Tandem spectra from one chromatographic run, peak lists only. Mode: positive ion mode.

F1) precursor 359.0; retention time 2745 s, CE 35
    MZ 358.9, abundance 87
    MZ 343.1, abundance 47
    MZ 342.2, abundance 74
    MZ 341.1, abundance 999
    MZ 340.4, abundance 211
    MZ 338.9, abundance 47
    MZ 327.1, abundance 63
    MZ 318.1, abundance 46
    MZ 288.0, abundance 63
    MZ 271.2, abundance 95
    MZ 270.1, abundance 173
    MZ 269.1, abundance 167
    MZ 268.1, abundance 65

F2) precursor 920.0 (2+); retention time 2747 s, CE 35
    MZ 1565.9, abundance 132
    MZ 1465.0, abundance 310
    MZ 1362.8, abundance 173
    MZ 1361.8, abundance 364
    MZ 1344.8, abundance 170
    MZ 1318.9, abundance 184
    MZ 1317.8, abundance 619
    MZ 1231.8, abundance 508
    MZ 1230.8, abundance 999
    MZ 1021.6, abundance 160
    MZ 1020.7, abundance 317
    MZ 1019.6, abundance 133
    MZ 1002.6, abundance 175
    MZ 982.9, abundance 168
    MZ 980.6, abundance 139
    MZ 979.6, abundance 979
    MZ 977.9, abundance 238
    MZ 821.5, abundance 209
    MZ 820.4, abundance 660
    MZ 806.7, abundance 569
    MZ 797.6, abundance 127
    MZ 733.7, abundance 200
    MZ 662.5, abundance 359
    MZ 609.4, abundance 160
    MZ 591.4, abundance 370
    MZ 478.4, abundance 493
    MZ 414.4, abundance 131
    MZ 375.2, abundance 215

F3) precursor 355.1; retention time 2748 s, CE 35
    MZ 339.1, abundance 44
    MZ 285.0, abundance 190
    MZ 267.0, abundance 999

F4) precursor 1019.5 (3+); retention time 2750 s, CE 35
    MZ 1378.2, abundance 282
    MZ 1327.5, abundance 441
    MZ 1318.3, abundance 327
    MZ 1298.7, abundance 999
    MZ 1290.0, abundance 415
    MZ 1210.0, abundance 643
    MZ 1189.9, abundance 379
    MZ 1125.7, abundance 506
    MZ 1122.5, abundance 305
    MZ 1102.0, abundance 547
    MZ 1100.5, abundance 306
    MZ 1090.5, abundance 759
    MZ 1080.0, abundance 476
    MZ 1078.8, abundance 441
    MZ 1066.3, abundance 584
    MZ 1048.7, abundance 477
    MZ 1007.7, abundance 291
    MZ 1001.2, abundance 271
    MZ 996.3, abundance 403
    MZ 992.2, abundance 611
    MZ 984.8, abundance 380
    MZ 981.2, abundance 382
    MZ 979.6, abundance 524
    MZ 908.6, abundance 431
    MZ 815.5, abundance 272
    MZ 807.6, abundance 346
    MZ 621.3, abundance 282
    MZ 461.5, abundance 345

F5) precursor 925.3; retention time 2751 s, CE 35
    MZ 910.8, abundance 289
    MZ 909.5, abundance 327
    MZ 908.6, abundance 999
    MZ 907.4, abundance 682
    MZ 906.0, abundance 214
    MZ 905.2, abundance 89
    MZ 903.1, abundance 75
    MZ 902.3, abundance 72
    MZ 901.3, abundance 124
    MZ 900.5, abundance 413
    MZ 899.9, abundance 206
    MZ 899.3, abundance 515
    MZ 897.9, abundance 424
    MZ 896.2, abundance 185
    MZ 894.4, abundance 198
    MZ 890.1, abundance 71
    MZ 888.0, abundance 60
    MZ 880.9, abundance 195
    MZ 878.8, abundance 71
    MZ 870.8, abundance 67
    MZ 865.2, abundance 67
    MZ 849.9, abundance 72
    MZ 844.5, abundance 137
    MZ 828.9, abundance 97
    MZ 772.0, abundance 95
    MZ 762.4, abundance 60
    MZ 758.1, abundance 68
    MZ 725.9, abundance 90

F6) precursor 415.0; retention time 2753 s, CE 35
    MZ 399.1, abundance 44
    MZ 397.1, abundance 109
    MZ 396.2, abundance 51
    MZ 345.0, abundance 67
    MZ 344.4, abundance 66
    MZ 327.1, abundance 999

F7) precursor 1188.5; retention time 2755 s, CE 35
    MZ 1171.5, abundance 127
    MZ 1170.5, abundance 160
    MZ 1144.7, abundance 49
    MZ 914.6, abundance 263
    MZ 895.4, abundance 999
    MZ 877.4, abundance 116
    MZ 768.4, abundance 58
    MZ 748.3, abundance 88
    MZ 716.5, abundance 118
    MZ 621.4, abundance 74
    MZ 620.2, abundance 121
    MZ 602.1, abundance 564
    MZ 574.2, abundance 70
    MZ 569.4, abundance 77
    MZ 552.5, abundance 73
    MZ 551.5, abundance 57
    MZ 474.3, abundance 193
    MZ 473.4, abundance 70
    MZ 455.1, abundance 239
    MZ 441.3, abundance 135
    MZ 423.2, abundance 45

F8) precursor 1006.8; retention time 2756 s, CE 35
    MZ 991.0, abundance 151
    MZ 989.7, abundance 691
    MZ 988.5, abundance 130
    MZ 985.3, abundance 95
    MZ 982.3, abundance 63
    MZ 980.8, abundance 262
    MZ 979.8, abundance 999
    MZ 979.2, abundance 425
    MZ 977.0, abundance 49
    MZ 951.6, abundance 47
    MZ 950.5, abundance 44

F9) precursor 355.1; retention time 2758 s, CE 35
    MZ 337.0, abundance 46
    MZ 285.0, abundance 191
    MZ 267.0, abundance 999

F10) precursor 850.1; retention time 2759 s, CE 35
    MZ 838.5, abundance 212
    MZ 837.6, abundance 783
    MZ 836.2, abundance 456
    MZ 835.2, abundance 159
    MZ 834.3, abundance 391
    MZ 833.5, abundance 359
    MZ 830.7, abundance 85
    MZ 829.9, abundance 155
    MZ 829.0, abundance 999
    MZ 827.6, abundance 610
    MZ 826.2, abundance 137
    MZ 825.2, abundance 255
    MZ 824.2, abundance 148
    MZ 815.2, abundance 87
    MZ 813.5, abundance 83
    MZ 808.5, abundance 117
    MZ 795.2, abundance 90
    MZ 792.9, abundance 93
    MZ 788.8, abundance 160
    MZ 784.9, abundance 94
    MZ 783.9, abundance 210
    MZ 782.3, abundance 160
    MZ 767.7, abundance 95
    MZ 763.1, abundance 92
    MZ 738.1, abundance 110
    MZ 737.1, abundance 140
    MZ 730.2, abundance 112
    MZ 717.5, abundance 102

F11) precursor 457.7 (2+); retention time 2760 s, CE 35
    MZ 828.6, abundance 79
    MZ 827.7, abundance 280
    MZ 818.7, abundance 177
    MZ 817.7, abundance 556
    MZ 768.4, abundance 101
    MZ 717.6, abundance 371
    MZ 716.5, abundance 999
    MZ 449.6, abundance 92
    MZ 448.8, abundance 159
    MZ 448.0, abundance 87
    MZ 441.3, abundance 133
    MZ 440.1, abundance 499
    MZ 439.2, abundance 576
    MZ 438.4, abundance 56
    MZ 428.9, abundance 63
    MZ 422.1, abundance 62
    MZ 417.2, abundance 55
    MZ 415.9, abundance 95
    MZ 414.3, abundance 61
    MZ 413.2, abundance 65
    MZ 411.1, abundance 86
    MZ 399.1, abundance 112
    MZ 398.1, abundance 73
    MZ 397.3, abundance 56
    MZ 364.0, abundance 77
    MZ 363.0, abundance 88
    MZ 199.1, abundance 126
    MZ 171.1, abundance 91

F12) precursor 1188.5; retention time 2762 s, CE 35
    MZ 1171.6, abundance 172
    MZ 1170.5, abundance 137
    MZ 914.7, abundance 281
    MZ 897.5, abundance 44
    MZ 895.4, abundance 999
    MZ 768.5, abundance 95
    MZ 748.4, abundance 107
    MZ 730.5, abundance 45
    MZ 716.6, abundance 115
    MZ 621.4, abundance 46
    MZ 620.3, abundance 95
    MZ 602.3, abundance 527
    MZ 574.2, abundance 68
    MZ 569.6, abundance 45
    MZ 552.4, abundance 87
    MZ 551.4, abundance 61
    MZ 474.4, abundance 248
    MZ 473.3, abundance 77
    MZ 455.3, abundance 161
    MZ 454.7, abundance 68
    MZ 441.3, abundance 136
    MZ 423.4, abundance 49

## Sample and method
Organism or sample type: Homo sapiens
MS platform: Thermo LTQ XL
Treatment: exercise on treadmill
Method: gel loaded with 2ug_Protein
Fraction: gel slice L
Material: sweat
Sample: chromatography: Reversed phase; Easy-Spray PepMap 50µm x 150µm, 100Å, 2µm
Title: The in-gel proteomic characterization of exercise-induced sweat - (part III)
